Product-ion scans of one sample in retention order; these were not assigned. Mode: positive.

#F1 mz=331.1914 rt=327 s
strong (>30%): 209.1182
medium (5-30%): 149.0599 193.0555 210.1237

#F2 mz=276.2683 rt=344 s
strong (>30%): 91.0537 184.2062 276.2668
medium (5-30%): 92.0583
weak (<5%): 274.2846

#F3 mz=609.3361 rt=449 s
strong (>30%): 607.3244 609.3408

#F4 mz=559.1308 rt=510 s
strong (>30%): 559.1313
weak (<5%): 357.0644

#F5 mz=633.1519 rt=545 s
strong (>30%): 633.1504
weak (<5%): 182.8933 283.2587

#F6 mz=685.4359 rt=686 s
strong (>30%): 685.4352
weak (<5%): 80.9489

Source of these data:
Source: Homo sapiens
MS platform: maXis
Clinical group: pregnant
Method: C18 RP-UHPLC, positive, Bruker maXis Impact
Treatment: before probiotic supplement
Material: urine
Data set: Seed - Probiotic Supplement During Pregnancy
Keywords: vaginal swabs, rectal swabs, urine, probiotic, pregnant
